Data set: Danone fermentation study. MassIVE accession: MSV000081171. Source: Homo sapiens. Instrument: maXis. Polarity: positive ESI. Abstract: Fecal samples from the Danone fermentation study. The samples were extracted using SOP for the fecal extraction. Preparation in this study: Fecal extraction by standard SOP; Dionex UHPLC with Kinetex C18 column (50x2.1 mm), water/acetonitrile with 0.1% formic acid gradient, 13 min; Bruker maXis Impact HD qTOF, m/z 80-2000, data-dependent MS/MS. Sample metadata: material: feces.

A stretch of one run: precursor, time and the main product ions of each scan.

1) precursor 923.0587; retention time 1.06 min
789.9895:999 677.9772:722 565.9638:406 321.9307:287 247.9330:240 453.9500:215 790.9923:199 229.9223:158 245.9365:147 678.9783:142 433.9403:129 319.9330:116 675.9763:97 545.9588:94 657.9738:89 341.9364:88 339.9406:79 563.9684:71 342.9241:64 299.9308:63 523.9531:62 259.9296:59 431.9490:59 566.9562:58 250.9099:57 769.9796:53 808.0031:52 175.9894:51

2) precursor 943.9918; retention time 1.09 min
943.9896:999 398.0942:155 623.6650:132 654.0550:116 181.0848:112 498.4329:112 741.4982:112 213.0985:99 725.8454:99 522.7905:96 150.0535:93 650.6143:93 337.0600:89 606.5144:89 514.9108:86 824.2883:86 730.0035:79 772.3726:79 806.0679:79 349.9785:76 444.8848:76 197.0737:73 560.7130:73 923.8179:73 313.0061:69 823.7784:69 356.0164:63 356.8886:63

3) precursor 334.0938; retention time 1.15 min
149.0602:999 105.0345:166 150.0629:145 334.0964:52 106.0357:37 151.0620:32 160.9846:27 77.0397:25 332.1798:23 286.1288:22 207.0643:20 315.1155:20

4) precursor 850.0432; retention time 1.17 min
808.0004:999 809.0038:225 850.0439:218 245.9363:114 431.9455:108 675.9858:103 563.9671:50 368.9761:48 212.9111:45 634.9624:44 328.9624:43 215.9664:41 458.3738:39 642.0586:39 807.8980:39 181.0880:36 540.8369:35 320.9303:34 516.7937:34 543.9636:34 583.9908:34 284.8727:32 761.9230:32 339.9366:30 685.3258:30 636.9902:29 234.9678:27 337.9435:27

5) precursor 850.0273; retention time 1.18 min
808.0018:999 809.0002:211 850.0354:190 266.9257:65 676.9810:63 563.9609:56 133.9779:44 810.0256:44 543.9583:42 478.9889:41 694.0020:41 714.9223:41 357.8444:39 426.4124:38 660.9327:37 807.8876:37 808.9027:37 809.5458:37 528.4910:36 330.9627:35 841.5797:34 460.8444:32 655.9697:32 805.7531:32 161.0291:31 583.9844:31 727.6196:31 539.1553:30

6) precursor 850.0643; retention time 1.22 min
808.0015:999 809.0061:164 807.8685:78 675.9896:72 655.9636:60 565.9711:49 245.9335:48 299.9281:48 693.9971:48 543.9680:45 456.7227:42 595.5008:41 250.9102:38 334.0984:38 563.9713:38 255.9519:37 808.9209:37 336.0781:36 629.5550:36 792.0229:36 538.7591:35 755.0055:35 236.9568:33 333.2732:33 501.1216:33 543.7512:32 592.9197:32 292.9220:31

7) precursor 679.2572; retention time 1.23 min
365.1366:999 337.1057:271 366.1399:216 338.1120:122 367.1400:73 179.0012:49 509.9411:48 363.9457:38 337.0598:37 413.9805:37 532.6900:36 297.0094:34 475.9003:34 211.0370:31 220.0604:31 243.1071:31 467.8749:31 677.2248:31 382.8949:30 401.0683:30 597.1204:30 570.0870:29 588.8566:28 613.7327:28 396.0246:27 553.9772:27 560.3895:27 339.0344:26

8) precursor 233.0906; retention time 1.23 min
105.0317:999 215.0172:531 197.0027:404 197.0746:341 83.0497:303 213.0592:278 160.9895:266 179.0036:266 192.9757:240 205.0697:228

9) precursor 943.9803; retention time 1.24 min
943.9908:999 516.3389:120 824.9512:117 360.8714:99 580.8378:99 379.8418:89 469.9442:83 472.0746:83 481.5684:83 563.3958:83 256.8869:80 650.8603:80 574.9057:77 594.7438:77 918.9871:74 538.8986:71 710.3553:71 490.0287:68 510.4674:68 519.0760:68 527.4487:68 660.9072:68 697.2093:68 850.9252:65 667.3334:59 793.5660:59 310.8089:52 450.1125:52

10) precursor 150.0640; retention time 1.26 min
105.0327:999 150.0625:838 122.0198:239 105.0147:215 126.0458:197 106.0487:191 97.0061:162 77.0373:132 75.0205:126 74.9715:108 131.9974:96

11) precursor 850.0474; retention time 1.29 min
808.0028:999 850.0484:258 808.9916:124 675.9897:98 563.9682:85 693.9923:64 317.9395:48 808.8544:41 561.9938:40 563.9047:39 164.9542:38 283.0652:38 287.9514:37 522.6477:37 523.9525:37 808.9352:37 810.0138:37 337.9432:35 543.9528:35 349.9806:32 655.9728:32 452.9549:31 635.9543:31 451.9528:30 212.9056:29 453.4347:29 470.7919:29 544.9560:29

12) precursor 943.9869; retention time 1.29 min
943.9874:999 403.0437:128 771.3935:118 505.0428:112 725.3677:109 684.9462:93 181.0508:90 457.0798:90 712.3707:90 271.1587:86 282.9304:86 591.0323:86 685.0172:83 778.9423:83 887.2808:83 714.8677:77 354.0236:74 422.8222:74 442.7076:74 617.4442:74 705.4490:74 766.7115:74 819.3326:74 472.9507:70 592.7855:70 770.0783:70 606.9671:67 733.1282:67

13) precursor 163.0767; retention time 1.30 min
163.0769:999 105.0322:472 130.0497:127 134.1027:127 107.0062:111 121.9723:54

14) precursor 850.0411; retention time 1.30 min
807.9999:999 850.0462:306 808.9985:197 675.9849:129 245.9404:78 431.9388:61 563.9639:56 543.9873:46 182.9704:45 766.2157:44 521.9077:43 317.9399:40 543.9607:40 401.7768:38 811.0193:38 697.4590:37 809.0800:34 564.9691:32 807.8394:32 235.9657:31 699.0828:31 448.5191:30 660.5913:30 175.9914:29 367.9757:29 694.0093:29 569.8516:28 583.9755:28

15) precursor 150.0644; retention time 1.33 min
105.0335:999 150.0629:954 89.0613:205 106.0533:145 95.0489:140 79.0540:105 112.9391:105 132.0036:100

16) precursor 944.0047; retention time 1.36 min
943.9938:999 649.5787:72 128.8663:68 859.6190:68 553.0009:62 600.8399:62 635.2712:58 921.9914:58 473.2068:56 901.9801:56 181.0858:54 267.0525:54 510.7279:54 724.4182:54 173.0782:52 483.4020:52 942.4006:52 407.8575:50 533.9241:50 545.8595:50 557.0264:50 828.9088:50 709.9631:48 758.6013:48 851.9428:48 698.9332:46 760.4272:46 817.3458:46

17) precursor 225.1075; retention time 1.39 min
225.1102:999 190.9663:120 202.9424:120 126.0540:83 105.0379:75 111.9849:75 147.0730:70 218.9612:64 223.0918:58 208.1379:56 136.9323:53 209.1171:47

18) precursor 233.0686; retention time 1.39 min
105.0312:999 198.0109:580 197.0081:564 128.0401:548 209.0727:532 174.0603:451 117.9954:435 125.9943:370 100.9951:290 211.0099:290

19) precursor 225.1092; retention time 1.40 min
225.1106:999 182.1373:100 189.0957:85 185.9312:82 194.0439:74 199.0412:63 207.1463:63 143.9624:61 117.9766:59 190.9652:59 123.0156:54 172.9523:54 187.0310:52 192.1268:52 207.1062:52 220.0415:52 149.0975:50 172.1440:48 122.0968:46 118.9208:39 159.9731:39 207.9836:39 105.0328:35

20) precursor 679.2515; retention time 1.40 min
365.1354:999 337.1029:470 366.1436:185 338.1042:97 243.1086:36 277.1034:32 367.1392:32 471.5321:32 339.1183:29 537.9057:29 236.2643:28 528.9438:28 635.4760:25 628.9152:24 301.0712:23 372.8997:23 185.9476:22 383.8506:22 465.9273:22 318.9046:21 637.7479:20

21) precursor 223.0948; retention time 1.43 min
223.0955:999 204.2303:104 215.0218:99 199.2007:93 131.0714:83 198.9549:83 105.0296:80 89.0611:75 77.0378:72 165.0670:72 174.1126:72 199.0406:72 206.1326:69 206.9301:67 133.0168:61 99.0810:59 106.0381:59 138.9859:59 205.0653:59 115.9770:53 170.9603:53 206.1671:53

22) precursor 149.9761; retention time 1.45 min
105.0315:999 149.9768:959 132.0038:257 130.0453:191 130.9672:160 147.0425:129 106.8517:98 115.0074:89 128.0184:84 95.0420:71

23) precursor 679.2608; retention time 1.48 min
365.1371:999 337.1056:594 366.1375:279 338.1108:169 339.1094:61 341.2362:43 632.0200:42 291.0857:40 597.9536:38 347.1381:35 437.4613:35 287.0504:34 418.4319:33 178.9323:32 432.0419:32 398.8591:28 427.2780:27 246.9625:25 272.2030:24 462.9348:24 149.0587:23 303.0723:23 355.0367:23 490.5620:23 197.0497:22 257.9303:22 575.0069:22 384.4090:21

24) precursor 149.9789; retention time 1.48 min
105.0332:999 149.9783:759 104.0098:219 78.0442:118 125.0315:114 146.0329:101 95.0471:89 133.0538:80 91.0557:67

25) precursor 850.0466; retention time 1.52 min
808.0045:999 850.0531:277 808.9933:111 675.9858:93 655.9922:88 563.9636:64 246.9245:63 810.0237:51 451.9537:50 175.9870:49 334.0966:45 607.9880:43 348.9824:38 807.9086:38 717.4152:37 258.9649:36 432.8701:36 474.9402:36 601.0184:36 682.9929:36 695.9928:36 216.9516:34 371.9755:34 193.9977:33 223.0912:33 231.9123:32 292.9369:32 398.9983:32

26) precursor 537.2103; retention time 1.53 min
337.1034:999 338.1116:255 223.0936:199 225.1093:169 339.1039:88 325.3726:68 457.5325:63 257.0709:61 507.4846:59 294.0169:50 232.7395:48 311.9036:48 338.0565:48 399.0771:47 417.0765:47 437.1468:47 261.9057:45 268.9420:45 514.9514:45 383.1319:41 237.8909:39 238.9886:39 340.9135:39 515.0536:39 516.2177:39 224.0533:38 149.0583:36 327.0256:36

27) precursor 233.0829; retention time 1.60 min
233.0791:999 197.0114:133 105.0344:126 161.9597:50 86.0779:43 189.8394:41 151.0309:39 188.9339:39 100.9873:37 160.9861:37 192.9773:35 209.0594:35 219.0163:31 178.9983:30

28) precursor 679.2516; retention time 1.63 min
365.1362:999 337.1025:383 338.1079:130 366.1393:125 496.9825:33 290.9693:29 367.1436:29 179.0464:28 526.8323:28 123.0428:27 398.8969:26 164.0782:26 246.9335:26 385.4615:25 429.9301:24 423.0365:23 426.9384:23 513.9128:22 597.9486:22 291.0883:21 365.0817:21

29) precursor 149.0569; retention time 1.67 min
149.0589:999 105.0334:226 95.0491:18 87.0440:14 122.0138:13

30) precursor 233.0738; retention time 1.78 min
215.0217:999 105.0315:827 197.0183:741 179.0022:689 184.0384:586 223.0832:517 147.0287:482 209.0303:413 173.9984:396 196.9944:379 197.0896:344 217.0679:344 162.0048:327

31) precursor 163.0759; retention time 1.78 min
163.0776:999 105.0314:565 148.0419:151 93.0195:119 151.0438:114 122.0524:87 121.0276:84 152.0409:82 139.0375:76 146.9636:76 161.0572:76 119.0886:67 145.0742:64 126.0331:55 139.9835:50

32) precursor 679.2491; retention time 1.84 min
365.1363:999 337.1046:467 366.1417:209 338.1066:49 367.1463:43 483.3040:24 677.5869:24 614.1416:24 337.8006:22 137.0614:20 255.0826:20 386.1244:20

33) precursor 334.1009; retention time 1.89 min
149.0591:999 105.0348:131 150.0622:83 176.0531:38 149.0214:35 315.1232:35 230.9429:34 97.0884:27 293.0780:26 229.0555:25 299.0393:25 227.2040:25 271.0973:25 258.0810:23 261.0786:23 262.0704:22 107.0362:21

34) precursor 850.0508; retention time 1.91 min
808.0024:999 850.0522:275 675.9819:133 808.9977:124 543.9588:66 245.9341:61 212.9147:44 807.9099:41 405.0950:39 319.9328:36 154.9970:35 278.0807:35 583.9753:35 233.0328:34 359.9519:34 809.9595:34 342.9857:33 647.0698:33 227.9299:32 431.9359:32 621.9158:32 642.9215:32 404.0837:31 424.7733:31 659.0785:31 750.9860:31 807.8259:31 359.9152:30

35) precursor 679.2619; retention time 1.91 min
365.1368:999 337.1058:600 366.1381:250 338.1073:75 339.1079:45 337.0460:39 322.0865:37 659.0408:37 278.2413:36 479.0299:36 163.0751:34 433.9743:34 365.9378:33 469.3929:33 483.0949:33 361.0666:32 408.9385:32 215.0320:31 597.9522:29 443.0947:28 242.9192:27 369.0742:26 418.2017:25 667.0198:25 341.0554:24 387.0144:24 441.1722:24 454.1632:24

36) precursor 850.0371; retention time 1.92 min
808.0025:999 850.0457:403 807.9362:176 809.0065:170 675.9742:95 810.0386:77 212.9195:74 319.9353:68 245.9443:65 248.9169:64 614.2536:62 696.4813:60 337.9486:58 280.9271:55 655.9840:55 177.9869:51 133.0551:49 408.9901:47 484.0472:47 324.1127:44 455.1109:44 347.0834:42 561.9649:42 256.9673:41 175.9912:39 411.9616:39 499.0016:39 563.5741:39

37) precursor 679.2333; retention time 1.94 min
365.1359:999 337.1047:579 366.1383:289 338.1021:92 640.0297:74 367.1376:52 105.0353:44 478.0255:44 266.9969:40 343.2894:38 336.1299:35 559.1389:35 179.0011:33 208.0961:33 655.9780:33 235.0349:32 189.0412:31 447.2932:31 511.0714:29 211.0683:28 234.0534:28 344.8561:28 353.9175:27 394.9958:27 342.8294:26 385.9398:26 498.6983:26 514.5967:26

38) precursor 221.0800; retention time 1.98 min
221.0784:999 179.0215:166 105.0340:140 163.0393:118 189.0266:111 84.9608:98 213.0477:95 197.0191:91 193.0599:85 173.9943:78 192.9772:78 154.9393:72 179.1089:62 162.0142:55

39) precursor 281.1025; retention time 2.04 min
268.0707:999 259.0654:663 185.0815:244 223.0526:240 232.0597:213 263.0919:211 281.0985:187 277.0693:153 125.0618:128 177.0497:126 261.0594:124 143.0014:114 229.0055:102 167.0788:93 98.9774:91 161.0104:77 233.2797:77 268.2367:77 82.0376:73 253.1113:73 201.0074:72 146.9994:68 123.0494:66 194.0640:66 153.0573:64 162.0388:58 169.0477:56 178.0625:56

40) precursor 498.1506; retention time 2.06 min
185.0811:999 498.1494:592 227.0943:172 317.1281:169 281.0977:159 347.1311:143 209.0849:140 186.0834:119 197.0821:107 154.0634:90 153.0536:88 115.0383:86 170.0623:81 178.0614:72 150.0767:67 317.0659:66 168.0754:63 343.1086:63 453.1310:59 133.0211:55 158.9952:55 195.0636:55 210.0866:54 251.0944:54 185.0430:52 274.0669:52 318.1212:52 385.0697:51

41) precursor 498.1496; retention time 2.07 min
185.0821:999 498.1514:390 209.0816:178 317.1196:156 153.0533:147 227.0845:115 154.0649:105 281.1079:99 338.1053:94 318.1181:90 115.0409:75 186.0828:74 194.0546:74 133.0503:72 170.0543:65 427.1000:63 197.0823:59 432.0769:58 299.1035:55 179.0329:53 267.0645:50 402.0804:48 169.0479:46 125.0590:45 251.1254:45 471.1005:45 221.0747:44 308.0314:43

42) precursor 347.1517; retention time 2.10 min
211.0763:999 185.0805:704 311.1288:689 312.1275:301 212.0791:261 153.0526:236 165.0759:223 293.1197:223 186.0871:220 251.1064:220 155.0757:205 183.0820:205 225.0984:192 275.1043:171 105.0324:158 181.0661:149 226.0965:136 196.0060:127 211.1387:127 207.0743:124 267.1049:124 303.1221:121 253.0818:112 235.0733:109 276.1108:109 240.0933:105 177.0666:102 166.0747:96

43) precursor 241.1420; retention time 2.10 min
241.1393:999 95.0474:102 175.0182:102 129.0771:99 211.8577:93 99.0810:87 180.9188:87 88.9515:74 191.0249:74 177.1255:71 133.9820:68 207.1415:68 229.9186:68 233.0777:53

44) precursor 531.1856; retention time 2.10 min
531.1835:999 337.1018:204 294.0486:122 442.0453:122 507.5168:115 145.0833:112 381.1904:105 498.2229:102 87.1194:99 321.0728:99 327.1133:99 185.0853:96 313.0557:96 279.1175:92 392.9686:92 429.0950:92 528.6863:92 520.0324:86 368.1100:82 505.1948:82 181.1807:79 233.1042:76 395.1412:76 529.5924:76 191.1066:73 247.9349:73 305.0379:73 337.2156:73

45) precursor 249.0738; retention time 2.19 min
149.1005:999 210.0375:815 223.0262:684 161.0997:658 213.1069:658 179.0043:605 191.1395:605 232.0897:605 124.0840:552 220.9760:526 243.0534:500 105.0326:473 133.0875:473 159.0797:473 206.0504:421

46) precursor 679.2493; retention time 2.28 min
365.1355:999 337.1057:645 338.1101:144 366.1452:111 339.1027:47 597.9542:42 367.1424:36 366.2500:35 544.9716:34 668.7749:34 338.2328:31 368.1518:29 272.0057:28 207.1040:27 419.0408:27 579.0173:27 309.1739:25 395.0193:25 491.1608:24 274.9861:23 368.9432:23 349.0433:23 550.7445:23 641.9947:23 285.0327:22 105.0328:21 276.0488:21 319.1209:21

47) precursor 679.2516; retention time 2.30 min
365.1368:999 337.1037:392 366.1391:261 338.1082:47 337.0099:33 369.1948:32 337.0558:30 314.0989:29 339.1000:28 647.0749:28 502.1502:28 249.0445:26 539.0984:26 343.8925:24 345.8641:24 463.0793:24 570.0746:23 304.9867:22 551.3317:22 292.1447:21 626.1905:21

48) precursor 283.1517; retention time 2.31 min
283.1528:999 265.1382:119 281.1338:49 281.1719:49 266.1473:48 240.0128:39 215.0225:38 258.9212:33 218.0496:31 276.2102:31 116.0640:29 122.0527:29 241.2034:29 157.1246:28 197.0966:28 220.0455:28 185.1178:27 277.0435:27 119.0852:26 201.1304:26 217.0039:26 220.9827:25 135.1190:24 231.1760:24 165.0861:23 189.0605:22 192.1851:22 212.0175:22

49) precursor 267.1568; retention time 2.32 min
267.1573:999 249.1129:161 234.0881:41 219.1385:40 219.0969:36 159.0832:35 172.9517:34 218.0641:30 232.1640:28 81.0706:27 205.0826:27 187.0770:25 193.0870:25 191.1051:24 174.0597:24 249.0767:24 215.0303:23 194.0926:22 213.1327:22 250.1134:22 233.0757:21 238.0910:20 265.1155:19 95.0471:17 108.0500:15 179.0150:15

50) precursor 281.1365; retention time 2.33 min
281.1352:999 265.1454:43 109.0672:38 180.0247:35 264.9150:33 123.0819:32 205.0913:31 238.0334:31 157.0139:29 223.8453:28 118.9445:27 178.0942:27 197.0182:27 272.1230:27 165.1254:26 197.0811:26 167.0735:25 183.9564:25 178.9997:24 245.1099:24 251.0720:24 261.0652:24 279.1079:24 237.0321:23 267.0559:22 135.1159:21 193.1020:21 215.0258:21

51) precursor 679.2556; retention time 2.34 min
365.1375:999 337.1036:452 366.1417:169 338.1033:143 337.0672:45 283.1512:39 387.0264:34 350.3765:31 338.1612:30 423.1644:30 601.5753:30 272.7639:29 339.1162:28 163.0726:27 306.0733:27 597.9279:27 141.0773:26 353.9293:25 531.1252:25 366.0397:24 401.0777:24 434.1808:24 175.9357:23 243.1026:23 281.0327:23 281.1316:23 291.8627:23 295.1381:23
